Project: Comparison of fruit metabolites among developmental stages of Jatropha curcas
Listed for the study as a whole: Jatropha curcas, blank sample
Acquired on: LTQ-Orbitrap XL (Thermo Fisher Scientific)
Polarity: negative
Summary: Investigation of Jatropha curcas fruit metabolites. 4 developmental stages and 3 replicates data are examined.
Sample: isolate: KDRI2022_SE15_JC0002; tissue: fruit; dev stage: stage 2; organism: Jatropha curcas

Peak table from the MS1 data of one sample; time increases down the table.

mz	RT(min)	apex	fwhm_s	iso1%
160.956	0.86	2.4e6	23	-
160.956	1.13	2.2e6	41	-
160.956	1.90	2.0e6	141	-
220.959	3.62	4.6e6	160	-
264.967	3.62	1.1e6	203	-
207.059	4.01	1.5e6	101	-
220.959	4.60	4.2e6	23	-
158.978	4.69	6.3e6	5	-
462.081	4.69	1.5e6	12	15
576.062	4.75	1.1e6	18	32
158.978	4.88	1.0e7	19	3
586.904	4.91	1.2e6	23	-
501.919	4.96	3.2e6	21	-
502.916	4.96	3.0e6	21	35
160.976	4.96	1.3e6	26	-
614.899	4.96	1.1e6	19	-
272.958	4.99	1.8e7	23	25
386.939	4.99	8.6e6	24	36
500.918	4.99	5.7e6	23	-
159.979	4.99	1.3e6	30	-
472.924	5.01	1.4e6	23	-
130.984	5.01	1.3e6	28	10
462.081	5.12	1.3e6	10	16
348.101	5.15	4.6e6	10	16
406.962	5.15	1.4e6	7	11
160.956	5.15	1.1e6	9	6
394.107	5.15	1.1e6	10	16
338.988	5.18	6.9e6	14	5
218.962	5.18	4.2e6	18	6
210.940	5.21	1.3e6	7	13
446.068	5.24	2.4e6	11	19
314.863	5.24	1.3e6	7	-
262.902	5.24	1.2e6	7	-
194.927	5.27	6.4e6	7	-
436.955	5.27	2.2e6	9	-
330.850	5.30	2.2e6	7	-
180.921	5.33	1.0e7	7	-
232.883	5.33	7.5e6	9	-
368.806	5.33	3.0e6	9	-
504.728	5.33	2.2e6	9	-
